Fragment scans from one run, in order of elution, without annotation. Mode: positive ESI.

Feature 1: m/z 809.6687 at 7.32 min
TOP (above 60% of base peak) at m/z 809.666.

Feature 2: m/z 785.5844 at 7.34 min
TOP (above 60% of base peak) at m/z 785.575.
LOW (below 5%) at m/z 82.100	105.046	198.090	211.201	213.008	229.004	231.001	332.741	351.063	454.042.

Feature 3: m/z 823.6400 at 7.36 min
TOP (above 60% of base peak) at m/z 823.644.
LOW (below 5%) at m/z 120.992	149.866	170.807	238.037	442.178	529.659	549.455	676.227.

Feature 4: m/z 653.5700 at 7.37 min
TOP (above 60% of base peak) at m/z 185.030	653.571.
HIGH (25-60%) at m/z 171.014.
MID (5-25%) at m/z 153.005	155.019	167.021	169.035	186.033	200.239	270.315.

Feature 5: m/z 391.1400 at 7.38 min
TOP (above 60% of base peak) at m/z 345.132.
HIGH (25-60%) at m/z 149.023	346.135.
MID (5-25%) at m/z 200.238	331.116	347.117	363.142	391.138.
LOW (below 5%) at m/z 332.125	364.151.

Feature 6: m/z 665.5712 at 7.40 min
TOP (above 60% of base peak) at m/z 171.014	665.569.
MID (5-25%) at m/z 153.003	155.019	391.306	643.587.
LOW (below 5%) at m/z 172.014	644.588.

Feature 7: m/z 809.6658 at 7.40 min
TOP (above 60% of base peak) at m/z 809.666.
LOW (below 5%) at m/z 229.003.

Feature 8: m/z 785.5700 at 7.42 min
TOP (above 60% of base peak) at m/z 785.575.
MID (5-25%) at m/z 229.002.
LOW (below 5%) at m/z 101.120	124.088	143.995	166.093	194.122	213.009	258.302	330.365	347.301	381.165	482.519	640.036.

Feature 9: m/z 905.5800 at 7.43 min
TOP (above 60% of base peak) at m/z 905.580.
LOW (below 5%) at m/z 90.978	141.963	158.965	194.088	194.109	200.239	214.986	271.904	283.270	316.983	329.244	489.005	599.618	624.506	800.162	887.608.

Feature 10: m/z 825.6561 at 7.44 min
TOP (above 60% of base peak) at m/z 825.656.
LOW (below 5%) at m/z 219.844	303.993	349.933	496.966	647.242.

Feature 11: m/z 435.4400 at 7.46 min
TOP (above 60% of base peak) at m/z 200.237.
MID (5-25%) at m/z 98.985	201.241.
LOW (below 5%) at m/z 270.316.

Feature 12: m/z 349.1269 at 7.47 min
TOP (above 60% of base peak) at m/z 349.127.
MID (5-25%) at m/z 173.068.
LOW (below 5%) at m/z 85.102	89.061	130.160	133.088	151.098	179.093	199.049	305.271.

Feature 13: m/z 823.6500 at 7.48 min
TOP (above 60% of base peak) at m/z 823.645.
LOW (below 5%) at m/z 136.365	200.957	733.845.

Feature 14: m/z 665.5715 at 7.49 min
TOP (above 60% of base peak) at m/z 171.014	665.569.
MID (5-25%) at m/z 153.003	155.019	391.306	643.587.
LOW (below 5%) at m/z 172.014	644.587.

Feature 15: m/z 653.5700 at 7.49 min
TOP (above 60% of base peak) at m/z 185.030	653.572.
HIGH (25-60%) at m/z 171.014	270.315.
MID (5-25%) at m/z 153.005	155.019	167.019	169.035	172.016	186.033	200.240	271.323.

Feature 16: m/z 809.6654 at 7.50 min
TOP (above 60% of base peak) at m/z 809.665.

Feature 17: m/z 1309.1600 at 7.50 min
TOP (above 60% of base peak) at m/z 665.569	666.571.
MID (5-25%) at m/z 667.571.

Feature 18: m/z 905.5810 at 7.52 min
TOP (above 60% of base peak) at m/z 905.581.
LOW (below 5%) at m/z 75.051	112.073	200.239	242.286	329.246	613.491.

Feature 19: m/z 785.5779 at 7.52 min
TOP (above 60% of base peak) at m/z 785.575.
MID (5-25%) at m/z 229.005.
LOW (below 5%) at m/z 120.137	213.011	249.014	710.704.

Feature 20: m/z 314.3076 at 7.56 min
TOP (above 60% of base peak) at m/z 314.305.
HIGH (25-60%) at m/z 268.299.
MID (5-25%) at m/z 269.303.
LOW (below 5%) at m/z 149.062	184.206	198.224.

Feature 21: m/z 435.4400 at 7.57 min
TOP (above 60% of base peak) at m/z 200.237.
MID (5-25%) at m/z 98.985	201.241.
LOW (below 5%) at m/z 270.315.

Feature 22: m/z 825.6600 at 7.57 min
TOP (above 60% of base peak) at m/z 825.656.
LOW (below 5%) at m/z 97.968	275.785	515.213.

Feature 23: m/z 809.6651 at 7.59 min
TOP (above 60% of base peak) at m/z 809.665.

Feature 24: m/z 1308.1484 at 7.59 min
TOP (above 60% of base peak) at m/z 665.569	666.571.
HIGH (25-60%) at m/z 667.573.

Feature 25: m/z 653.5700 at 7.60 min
TOP (above 60% of base peak) at m/z 653.571.
HIGH (25-60%) at m/z 171.014	185.030	270.316.
MID (5-25%) at m/z 155.021	167.021	169.035	172.015	186.032	200.241	271.319.
LOW (below 5%) at m/z 153.004.

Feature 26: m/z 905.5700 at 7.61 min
TOP (above 60% of base peak) at m/z 905.580.
LOW (below 5%) at m/z 200.239	216.999	221.281	329.244	584.446	624.983.

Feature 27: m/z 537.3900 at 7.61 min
TOP (above 60% of base peak) at m/z 537.395.
MID (5-25%) at m/z 90.977	200.237	301.211.
LOW (below 5%) at m/z 116.000	130.161	152.959	201.243	270.319	282.281	299.066	300.064	301.063	302.218.

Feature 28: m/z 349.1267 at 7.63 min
TOP (above 60% of base peak) at m/z 349.127.
MID (5-25%) at m/z 173.068.
LOW (below 5%) at m/z 85.102	89.060	128.105	133.087	147.937	151.098	174.074	199.050	281.178	283.724	304.264	305.271	317.757.

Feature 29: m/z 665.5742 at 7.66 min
TOP (above 60% of base peak) at m/z 171.014.
HIGH (25-60%) at m/z 665.569.
MID (5-25%) at m/z 90.977	153.003	155.019	158.964	226.951	391.305	643.586	644.591.
LOW (below 5%) at m/z 172.014	407.301.

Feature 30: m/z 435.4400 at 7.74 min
TOP (above 60% of base peak) at m/z 200.237.
MID (5-25%) at m/z 201.240	270.315.

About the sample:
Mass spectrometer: Q Exactive
Sample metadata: run type: blank
Dataset: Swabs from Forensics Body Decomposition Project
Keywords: Corpse, Swab, Decomposition
